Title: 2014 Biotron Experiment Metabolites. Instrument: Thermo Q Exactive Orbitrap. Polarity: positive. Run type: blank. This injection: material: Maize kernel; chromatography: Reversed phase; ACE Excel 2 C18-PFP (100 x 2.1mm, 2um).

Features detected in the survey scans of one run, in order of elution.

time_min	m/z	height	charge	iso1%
6.07	161.0825	7.0e5	1	8
6.07	81.0458	6.8e5	-	-
6.07	120.0562	6.8e5	1	6
6.07	85.0404	6.0e5	1	3
6.07	80.0380	2.4e5	-	-
6.07	132.0565	1.0e5	-	-
6.07	107.0610	9.3e4	-	-
6.07	133.0645	7.3e4	-	-
6.07	176.1053	5.7e4	-	-
6.07	94.0530	1.8e6	1	5
6.07	93.0454	3.2e5	-	-
6.07	79.0300	2.6e5	-	-
6.07	91.0297	1.4e5	1	5
6.07	92.0380	1.2e5	-	-
6.18	82.0531	1.5e6	1	5
6.18	94.0530	1.0e6	1	5
6.18	149.0824	8.4e5	1	7
6.18	134.0715	7.2e5	-	-
6.18	161.0826	5.9e5	1	8
6.18	120.0563	5.8e5	1	6
6.18	81.0458	4.6e5	-	-
6.18	85.0404	4.2e5	1	3
6.18	93.0454	2.1e5	-	-
6.18	79.0297	1.7e5	1	6
6.18	80.0380	1.5e5	-	-
6.18	132.0566	9.2e4	-	-
6.18	91.0297	8.8e4	1	3
6.18	92.0380	6.9e4	-	-
6.18	107.0609	6.5e4	-	-
6.18	133.0645	5.6e4	-	-
6.26	134.0716	6.0e5	-	-
6.27	82.0532	1.8e6	1	4
6.27	94.0530	1.4e6	1	5
6.27	149.0825	9.4e5	1	7
6.27	161.0827	6.7e5	1	8
6.27	120.0563	6.5e5	1	5
6.27	81.0458	6.1e5	-	-
6.27	85.0405	5.2e5	1	3
6.27	93.0455	2.6e5	-	-
6.27	79.0301	2.2e5	1	6
6.27	80.0379	2.2e5	-	-
6.27	91.0297	1.1e5	1	5
6.27	132.0567	1.0e5	-	-
6.27	92.0380	9.1e4	-	-
6.27	107.0610	7.9e4	-	-
6.27	133.0646	6.0e4	-	-
6.38	120.0561	1.5e6	1	5
6.38	161.0824	1.4e6	1	8
6.38	81.0457	9.9e5	-	-
6.38	85.0403	9.2e5	1	3
6.38	93.0453	5.0e5	-	-
6.38	80.0379	3.4e5	-	-
6.38	79.0300	3.4e5	1	6
6.38	91.0296	2.3e5	-	-
6.38	132.0565	2.3e5	-	-
6.38	92.0379	1.9e5	-	-
6.38	107.0608	1.9e5	-	-
6.38	133.0644	1.6e5	-	-
6.38	176.1052	1.0e5	1	12
6.38	140.0586	1.0e5	1	8
6.38	147.0790	7.5e4	-	-
6.38	95.0610	7.4e4	-	-
6.38	112.0639	6.3e4	-	-
6.38	108.0696	6.2e4	-	-
6.38	86.0246	6.0e4	-	-
6.38	110.0482	5.9e4	-	-
6.44	134.0714	1.8e5	-	-
6.48	81.0457	9.9e5	-	-
6.48	80.0378	3.2e5	-	-
6.48	91.0295	2.2e5	-	-
6.48	95.0609	7.9e4	-	-
6.48	86.0246	5.5e4	-	-
6.48	161.0822	1.5e6	1	8
6.48	120.0559	1.3e6	1	5
6.48	85.0402	8.5e5	1	4
6.48	93.0452	4.5e5	-	-
6.48	79.0299	3.4e5	1	5
6.48	132.0563	2.1e5	-	-
6.48	92.0378	1.9e5	-	-
6.48	133.0641	1.8e5	-	-
6.48	107.0607	1.8e5	-	-
6.48	176.1049	1.3e5	1	8
6.48	140.0585	9.4e4	1	4
6.48	108.0695	6.3e4	-	-
6.48	147.0788	6.1e4	-	-
6.56	82.0531	1.3e6	1	4
6.56	94.0529	9.2e5	1	5
6.56	149.0823	5.6e5	1	7
6.56	81.0455	3.9e5	-	-
6.56	161.0825	3.8e5	1	9
6.56	85.0403	3.7e5	1	4
6.56	93.0453	1.7e5	-	-
6.56	79.0296	1.7e5	-	-
6.56	80.0373	1.5e5	-	-
6.56	91.0296	8.3e4	-	-
6.56	107.0609	5.5e4	-	-
6.59	82.0530	1.6e6	1	4
6.59	94.0528	1.2e6	1	5
6.59	149.0821	9.6e5	1	7
6.59	134.0713	7.1e5	-	-
6.59	161.0822	6.5e5	1	8
6.59	120.0560	6.1e5	1	5
6.59	81.0456	5.2e5	-	-
6.59	85.0402	4.5e5	1	4
6.59	93.0452	2.3e5	-	-
6.59	79.0295	1.9e5	1	5
6.59	80.0378	1.8e5	-	-
6.59	91.0295	1.1e5	-	-
6.59	132.0563	9.4e4	-	-
6.59	107.0607	8.3e4	-	-
6.59	92.0379	8.0e4	-	-
6.59	133.0643	6.4e4	-	-
6.65	134.0717	1.9e5	-	-
6.68	134.0712	1.7e6	-	-
6.68	149.0821	1.5e6	1	8
6.68	120.0560	1.2e6	1	5
6.68	161.0823	1.1e6	1	9
6.68	81.0457	8.9e5	-	-
6.68	85.0402	8.8e5	1	3
6.68	93.0452	4.7e5	-	-
6.68	79.0300	3.7e5	1	5
6.68	80.0379	3.5e5	-	-
6.68	91.0295	2.2e5	1	3
6.68	132.0563	1.8e5	-	-
6.68	92.0378	1.7e5	-	-
6.68	107.0607	1.4e5	-	-
6.68	133.0642	1.3e5	-	-
6.68	140.0585	8.9e4	1	6
6.68	176.1050	7.1e4	1	11
6.68	95.0609	6.6e4	-	-
6.68	86.0246	5.9e4	-	-
6.68	110.0481	5.4e4	-	-
6.77	134.0712	6.3e5	-	-
6.79	82.0531	1.5e6	1	4
6.79	94.0529	1.1e6	1	5
6.79	149.0824	8.5e5	1	7
6.79	161.0825	5.8e5	1	8
6.79	120.0561	5.5e5	1	5
6.79	134.0714	4.4e5	-	-
6.79	81.0457	4.4e5	-	-
6.79	85.0403	4.1e5	1	3
6.79	93.0453	2.1e5	-	-
6.79	79.0297	1.7e5	1	6
6.79	80.0379	1.4e5	-	-
6.79	91.0296	9.5e4	-	-
6.79	132.0565	8.1e4	-	-
6.79	92.0379	7.8e4	-	-
6.79	107.0609	7.1e4	-	-
6.87	149.0822	1.5e6	1	6
6.87	134.0712	1.0e6	-	-
6.87	161.0823	1.0e6	1	8
6.87	120.0561	8.9e5	-	-
6.87	81.0456	8.3e5	-	-
6.87	85.0402	7.6e5	1	4
6.87	93.0452	3.8e5	-	-
6.87	80.0378	3.0e5	-	-
6.87	79.0300	3.0e5	1	6
6.87	91.0295	1.7e5	-	-
6.87	92.0378	1.4e5	-	-
6.87	132.0564	1.3e5	-	-
6.87	107.0607	1.3e5	-	-
6.87	133.0643	1.0e5	-	-
6.87	176.1050	8.7e4	1	12
6.87	140.0585	6.3e4	1	8
6.93	123.0790	1.1e6	1	5
6.93	82.0530	5.7e5	1	4
6.93	94.0528	3.9e5	-	-
6.93	149.0821	3.0e5	1	7
6.93	161.0823	2.0e5	-	-
6.93	85.0402	1.5e5	-	-
6.93	81.0451	1.4e5	-	-
6.93	136.0833	7.4e4	-	-
7.00	149.0823	1.5e6	1	7
7.00	134.0714	1.3e6	-	-
7.00	120.0561	1.0e6	1	5
7.00	161.0824	1.0e6	1	8
7.00	81.0457	8.7e5	-	-
7.00	85.0403	8.3e5	1	3
7.00	93.0453	4.3e5	-	-
7.00	79.0301	3.3e5	1	5
7.00	80.0379	3.2e5	-	-
7.00	91.0296	2.1e5	1	4
7.00	92.0379	1.8e5	-	-
7.00	132.0564	1.6e5	-	-
7.00	107.0608	1.5e5	-	-
7.00	133.0644	1.1e5	-	-
7.00	176.1052	8.1e4	1	10
7.00	140.0586	7.9e4	1	4
7.00	95.0610	6.3e4	-	-
7.00	86.0246	5.6e4	-	-
7.10	94.0529	1.8e6	1	5
7.10	149.0823	1.0e6	1	7
7.10	134.0714	8.4e5	-	-
7.10	81.0456	7.0e5	-	-
7.10	161.0824	7.0e5	1	8
7.10	120.0561	6.8e5	1	6
7.10	85.0403	6.3e5	1	3
7.10	93.0453	3.2e5	-	-
7.10	79.0299	2.7e5	1	5
7.10	80.0378	2.5e5	-	-
